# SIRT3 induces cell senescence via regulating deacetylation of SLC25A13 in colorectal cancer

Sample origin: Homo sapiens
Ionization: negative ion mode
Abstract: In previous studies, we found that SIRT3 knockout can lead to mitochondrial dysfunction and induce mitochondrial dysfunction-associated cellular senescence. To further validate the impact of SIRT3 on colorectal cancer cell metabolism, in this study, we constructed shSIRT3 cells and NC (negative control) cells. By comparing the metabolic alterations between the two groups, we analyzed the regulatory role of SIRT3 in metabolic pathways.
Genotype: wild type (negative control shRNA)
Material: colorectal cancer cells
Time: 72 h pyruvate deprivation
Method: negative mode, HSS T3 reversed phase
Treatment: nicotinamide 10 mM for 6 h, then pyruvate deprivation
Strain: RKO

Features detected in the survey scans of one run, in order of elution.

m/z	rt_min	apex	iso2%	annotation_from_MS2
88.9861	5.99	2.1e7	-
128.0334	6.05	4.4e6	-
89.0225	6.06	2.1e7	-
282.0831	6.18	6.2e6	-
96.9677	6.23	2.1e6	-
88.9862	6.35	2.4e7	-
87.0069	6.42	4.3e6	-
89.0225	6.55	2.0e7	-
89.0225	6.72	1.8e7	-
88.9862	6.74	2.6e7	-
89.0225	6.88	2.1e7	-
101.0225	6.88	2.1e6	-
89.0226	6.94	1.6e7	-
88.9861	7.00	2.9e7	-
207.9296	7.00	3.9e6	-
88.9861	7.44	2.4e7	-
89.0225	7.50	2.1e7	-
112.9837	7.50	7.2e6	1
87.0069	7.50	4.8e6	-
88.9861	7.69	2.7e7	-
89.0225	7.76	1.9e7	-
96.9677	7.79	3.3e6	-
197.8063	7.84	3.8e6	-
195.8092	7.84	3.0e6	-
88.9861	7.91	2.6e7	-
96.9677	7.96	2.8e6	-
89.0225	7.99	1.8e7	-
88.9861	8.01	3.1e7	1
235.9247	8.08	6.1e6	-
89.0225	8.11	2.6e7	-
128.0334	8.11	6.2e6	-
87.0069	8.11	5.5e6	-
372.0780	8.13	4.9e6	-
357.0673	8.13	3.6e6	-
267.0724	8.14	2.6e8	1
282.0831	8.14	1.2e8	-
550.1630	8.14	3.5e7	5
535.1521	8.14	2.4e7	5	C20H23N8O10-
283.0672	8.14	9.5e6	-
565.1734	8.14	9.3e6	-	C20H25N10O10-
611.1788	8.14	9.3e6	-	C21H27N10O12-
328.0885	8.14	7.7e6	-
818.2426	8.14	7.4e6	-
135.0291	8.14	6.8e6	-
222.0618	8.14	6.6e6	-	C8H8N5O3-
251.0773	8.14	6.4e6	-
596.1682	8.14	5.6e6	-
833.2539	8.14	5.1e6	-
266.0884	8.14	4.5e6	-
330.0677	8.14	3.8e6	-
150.0400	8.14	3.2e6	-
303.0489	8.14	3.2e6	29
247.0477	8.14	3.1e6	-
610.1105	8.14	2.9e6	-
268.0693	8.14	2.8e6	-
318.0596	8.14	2.7e6	27	C10H13ClN5O5-
601.1500	8.14	2.7e6	25
382.0732	8.14	2.5e6	-
586.1396	8.14	2.5e6	32
346.0542	8.14	2.3e6	-
345.0784	8.14	2.2e6	-
457.1558	8.16	7.6e6	-	C18H25N4O10-
296.0987	8.16	6.5e6	-
579.0246	8.16	4.4e6	6	Uridine 5'-diphosphoglucuronic acid, C15H22N2O18P2 [M-H]-
257.0767	8.17	1.0e7	-
281.0879	8.17	9.2e6	-
235.0446	8.17	6.8e6	-	C8H11O8-
217.0339	8.17	4.9e6	-
566.1209	8.17	2.8e6	-
232.0813	8.17	2.4e6	-
662.1550	8.19	4.0e7	9
378.1324	8.19	1.2e7	-
245.1130	8.19	8.9e6	-	C10H17N2O5-
303.0821	8.19	5.4e6	-
320.0721	8.19	4.8e6	10
376.0787	8.19	4.0e6	-
293.0534	8.19	2.7e6	36
117.0538	8.19	2.1e6	-
164.0699	8.20	1.8e7	-
287.0873	8.20	1.6e7	-	C11H15N2O7-
241.0817	8.20	9.6e6	-
304.0774	8.20	8.5e6	-
277.0585	8.20	4.7e6	-
310.1144	8.20	4.5e6	-
354.1041	8.20	4.3e6	-	C13H16N5O7-
284.0878	8.20	3.0e6	-
296.1126	8.24	3.3e6	-	C14H18NO6-
265.0818	8.24	2.2e6	-	C12H14N2O5 [M-H]-
88.0384	8.27	3.1e6	-
316.0787	8.27	2.7e6	-
390.1325	8.27	2.2e6	-
303.1184	8.27	2.2e6	-
218.1019	8.28	4.6e8	1
437.2122	8.28	9.2e7	4	C18H33N2O10-
281.0978	8.28	1.5e7	-
472.1565	8.28	7.4e6	-	C20H22N7O7-
254.0788	8.28	6.4e6	31	C9H17NO5 [M+Cl]-
411.1252	8.28	6.3e6	-
316.1499	8.28	5.7e6	-
459.1942	8.28	4.7e6	-	C18H32N2NaO10-
286.0896	8.28	4.0e6	-	C10H17NNaO7-
490.1234	8.28	3.5e6	-
392.1480	8.28	2.3e6	-
131.0330	8.30	4.6e6	-
357.0876	8.30	4.1e6	-
289.1393	8.30	2.8e6	-
321.1112	8.31	2.2e6	-
174.0213	8.33	3.5e6	-
279.0974	8.33	3.3e6	-	Asp-Phe, C13H16N2O5 [M-H]-
203.0811	8.35	1.9e7	-
259.1288	8.35	1.4e7	-
271.0690	8.35	2.6e6	-	C12H12N2NaO4-
89.0225	8.42	2.1e7	-
273.0329	8.42	3.6e6	-	C13H10N2O3S [M-H]-
145.0487	8.43	2.9e6	-
235.9247	8.47	2.6e6	-
181.0489	8.48	2.7e7	-
421.1349	8.48	8.9e6	-	C18H21N4O8-
176.0370	8.48	7.5e6	-
375.1294	8.48	3.4e6	-
455.0956	8.48	3.1e6	3
303.1549	8.48	2.8e6	-	C13H23N2O6-
438.1245	8.48	2.6e6	-
255.0874	8.48	2.5e6	-	C13H11N4O2-
149.0259	8.50	1.6e7	4
158.0805	8.53	4.9e6	-
190.0527	8.57	3.9e7	4
206.0477	8.58	2.6e6	-
220.0634	8.60	2.2e6	-
188.0912	8.64	2.4e6	-
289.1004	8.65	2.3e6	-
197.8063	8.74	3.4e6	-
195.8092	8.74	2.6e6	-
88.9862	8.77	4.1e6	-
111.0181	8.79	3.6e6	-
134.0453	8.80	2.3e6	-	C4H8NO4-
165.0175	8.82	2.7e7	1
186.1118	8.84	2.5e6	-
121.0276	8.85	1.1e7	-
89.0225	8.89	1.5e7	-
192.0650	9.06	1.6e7	-
172.0961	9.06	2.3e6	-
173.0802	9.09	4.8e6	-
202.1069	9.09	2.6e6	-
134.0453	9.14	2.1e6	-
146.9641	9.19	2.3e6	-
89.0225	9.21	1.4e7	-
121.0276	9.26	6.6e6	-
343.1383	9.28	2.8e6	-
129.0538	9.29	2.4e6	-
408.1218	9.33	5.2e6	4
171.0645	9.34	4.5e6	-
165.0539	9.38	7.6e6	-
329.1890	9.41	6.1e6	5
204.0650	9.41	4.2e6	-
351.1005	9.41	3.4e6	4	C16H19N2O5S-
307.1109	9.44	5.3e7	4
229.1332	9.44	5.4e6	-
109.0388	9.48	3.9e6	-
187.0959	9.53	1.2e7	-
333.0901	9.58	2.4e6	4	C16H17N2O4S-
179.0333	9.66	6.3e6	-
353.0474	9.69	1.4e7	4
371.0578	9.81	2.6e6	6
146.9641	9.89	2.8e6	-
556.2310	9.91	2.4e6	-	C25H38N3O9S-
112.9837	9.94	4.5e6	-
201.1116	9.94	2.5e6	-	Sebacic acid, C10H18O4 [M-H]-
146.9641	10.08	2.8e6	-
134.0453	10.11	2.2e6	-
146.9641	10.21	3.2e6	-
478.2919	10.29	1.5e7	-	LPE 18:1, C23H46NO7P [M-H]-
112.9837	10.29	4.6e6	-
333.0900	10.36	4.7e7	5	Penicillin G, C16H18N2O4S [M-H]-
192.0471	10.36	2.6e7	5
289.1003	10.36	6.1e6	5
215.1273	10.36	2.6e6	-
401.0770	10.36	2.5e6	-
436.2814	10.37	4.2e7	-	C21H43NO6P-
83.0232	10.37	8.2e6	-
242.1748	10.41	8.6e7	1	C13H24NO3-
479.2953	10.42	4.1e6	-
89.0225	10.51	1.2e7	-
128.0334	10.51	6.7e6	-
134.0453	10.61	2.2e6	-
443.1691	10.69	2.4e6	-
489.1747	10.69	2.1e6	-	C25H29O10-
128.0334	10.70	5.4e6	-
186.1019	10.70	2.6e6	-
530.2998	10.72	3.0e6	34
557.3182	10.74	2.3e6	6
540.3287	10.75	1.4e8	5
480.3078	10.75	4.9e6	8
608.3155	10.75	3.3e6	7
1035.6593	10.75	2.5e6	23
89.0225	10.79	9.9e6	-
491.1905	10.79	2.9e6	-
128.0334	10.84	5.6e6	-
468.2710	10.90	2.9e6	-
265.1467	10.92	8.6e6	-
